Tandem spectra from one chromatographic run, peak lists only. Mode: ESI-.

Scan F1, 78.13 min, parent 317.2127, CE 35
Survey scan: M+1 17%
strong (>30%): 299.319

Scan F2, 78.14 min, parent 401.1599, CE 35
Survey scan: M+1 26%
strong (>30%): 321.313
weak (<5%): 355.163

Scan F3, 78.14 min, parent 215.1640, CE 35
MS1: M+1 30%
strong (>30%): 169.133 197.076
medium (5-30%): 157.062 171.021 179.113 184.904 200.825
weak (<5%): 124.865

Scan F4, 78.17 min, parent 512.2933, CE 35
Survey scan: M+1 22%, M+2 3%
strong (>30%): 452.330

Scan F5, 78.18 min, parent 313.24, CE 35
strong (>30%): 295.341
medium (5-30%): 183.083 195.073 233.150 251.218 255.227 277.252
weak (<5%): 253.223 269.235 293.185

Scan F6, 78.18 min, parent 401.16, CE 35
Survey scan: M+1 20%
strong (>30%): 321.247

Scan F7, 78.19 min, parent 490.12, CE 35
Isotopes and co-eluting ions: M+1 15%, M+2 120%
strong (>30%): 454.298

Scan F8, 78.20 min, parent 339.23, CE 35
strong (>30%): 321.289
medium (5-30%): 182.971 291.175 295.314 323.269
weak (<5%): 183.985

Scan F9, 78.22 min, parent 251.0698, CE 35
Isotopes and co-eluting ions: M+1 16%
strong (>30%): 207.169 214.875 223.200 233.230
medium (5-30%): 97.059 136.938 149.190 153.158 166.882 169.073 179.129 183.162 189.076 191.113 193.207 194.079 195.138 196.921 208.058 208.877 213.086 215.836 222.017 235.088
weak (<5%): 85.109 92.868

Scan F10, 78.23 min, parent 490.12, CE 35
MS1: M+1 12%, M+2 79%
strong (>30%): 454.172
medium (5-30%): 452.325

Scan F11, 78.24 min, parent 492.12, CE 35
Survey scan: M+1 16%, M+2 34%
strong (>30%): 454.253 455.238 456.298
weak (<5%): 445.480

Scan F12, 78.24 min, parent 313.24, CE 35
strong (>30%): 295.231
medium (5-30%): 183.219 233.146 251.264 255.180 269.216 277.273 293.314
weak (<5%): 195.219

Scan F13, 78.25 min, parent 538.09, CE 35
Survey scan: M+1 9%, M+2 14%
strong (>30%): 500.145 502.191
medium (5-30%): 228.878 309.993 324.088 338.013 403.119 408.438 414.198 420.394 427.906 448.355 470.721 476.583 482.165 484.322 491.356 493.470 507.309 520.866
weak (<5%): 330.196 357.961 381.312 503.305

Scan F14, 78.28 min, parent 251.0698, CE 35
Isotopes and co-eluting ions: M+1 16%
strong (>30%): 165.067 207.090 209.244 214.943 223.159 232.857
medium (5-30%): 149.081 151.882 166.901 176.889 183.041 193.999 194.878 208.102 216.195 221.974
weak (<5%): 206.205

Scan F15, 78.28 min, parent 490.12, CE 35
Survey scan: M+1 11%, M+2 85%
strong (>30%): 454.253

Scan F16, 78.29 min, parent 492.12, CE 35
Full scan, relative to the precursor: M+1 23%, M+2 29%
strong (>30%): 454.139 456.301
medium (5-30%): 455.310 457.215 473.363

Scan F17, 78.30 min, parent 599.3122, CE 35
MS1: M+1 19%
strong (>30%): 241.054 283.345 419.305 581.340
medium (5-30%): 437.372 439.050 479.438 553.013 563.396

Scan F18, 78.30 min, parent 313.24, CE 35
strong (>30%): 295.220
medium (5-30%): 183.121 185.051 197.144 213.136 233.111 251.229 253.185 255.175 267.270 269.217 277.278 293.160
weak (<5%): 199.135 296.343

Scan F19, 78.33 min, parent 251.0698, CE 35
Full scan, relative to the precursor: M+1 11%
strong (>30%): 179.089 194.001 207.038 208.083 209.155 214.941 220.949 221.947 223.063 233.188
medium (5-30%): 122.964 130.940 133.177 146.054 146.994 149.035 160.858 174.080 175.159 181.022 182.171 184.956 191.053 195.172 197.027 205.089 230.923 233.793
weak (<5%): 139.141 167.026 203.848

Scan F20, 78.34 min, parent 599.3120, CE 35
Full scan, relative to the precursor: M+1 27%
strong (>30%): 240.966 283.304 419.383 581.372
medium (5-30%): 315.047 437.478 479.394 572.698
weak (<5%): 552.877

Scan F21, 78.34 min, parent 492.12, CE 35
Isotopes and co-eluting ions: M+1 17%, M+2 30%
strong (>30%): 454.155 456.231
medium (5-30%): 455.213

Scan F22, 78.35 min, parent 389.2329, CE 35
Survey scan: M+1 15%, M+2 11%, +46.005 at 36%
strong (>30%): 275.284 289.225 371.361
medium (5-30%): 143.165 173.105 185.198 187.229 191.076 199.205 201.226 205.239 219.077 233.203 247.184 259.190 261.219 276.997 313.309 315.155 329.391 339.185 343.298 346.881 353.148 369.253 372.409 373.324
weak (<5%): 189.122 216.961 255.019 293.175 304.864

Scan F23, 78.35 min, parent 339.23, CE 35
strong (>30%): 321.246
medium (5-30%): 183.105 322.141 323.360
weak (<5%): 293.181 295.366

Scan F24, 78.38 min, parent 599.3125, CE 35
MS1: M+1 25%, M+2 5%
strong (>30%): 241.014 419.335 581.328
medium (5-30%): 437.305 479.238 563.149

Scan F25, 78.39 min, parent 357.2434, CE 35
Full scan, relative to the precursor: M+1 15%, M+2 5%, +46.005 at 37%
strong (>30%): 339.275
medium (5-30%): 341.370

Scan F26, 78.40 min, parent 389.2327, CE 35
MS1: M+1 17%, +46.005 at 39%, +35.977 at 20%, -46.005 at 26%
strong (>30%): 247.104 261.220 275.109 289.304 371.281
medium (5-30%): 128.925 183.088 190.939 205.030 219.096 233.104 315.296 317.204 329.285 343.126 345.151 353.425 359.033 372.299 373.340
weak (<5%): 185.227 258.930 272.920 362.415 369.961

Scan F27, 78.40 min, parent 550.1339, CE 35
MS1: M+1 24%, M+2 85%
strong (>30%): 219.869 454.203 514.304 531.719
medium (5-30%): 201.906 325.201 327.173 434.023 503.712 512.268 519.947
weak (<5%): 164.952

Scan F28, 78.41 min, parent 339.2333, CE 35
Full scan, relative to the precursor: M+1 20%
strong (>30%): 183.039 321.269
medium (5-30%): 295.074 323.275
weak (<5%): 183.943 197.139 238.913

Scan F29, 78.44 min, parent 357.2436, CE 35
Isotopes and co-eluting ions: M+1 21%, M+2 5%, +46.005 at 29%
strong (>30%): 339.253
medium (5-30%): 323.309 341.273
weak (<5%): 313.262 321.128

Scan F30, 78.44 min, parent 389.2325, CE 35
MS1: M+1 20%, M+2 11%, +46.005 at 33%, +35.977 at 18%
strong (>30%): 233.208 247.212 275.284 289.262 303.266 371.267
medium (5-30%): 114.982 145.105 173.076 187.059 205.117 219.078 243.214 261.256 315.172 329.334 341.254 343.113 345.127 347.039 372.193 372.971 374.701
weak (<5%): 151.084 171.144 200.987 351.152 353.230

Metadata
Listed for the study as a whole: food metagenome, blank sample
Mass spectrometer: LTQ-FT (Thermo Fisher Scientific)
Run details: organism: food metagenome; food: Liquid milk
Project: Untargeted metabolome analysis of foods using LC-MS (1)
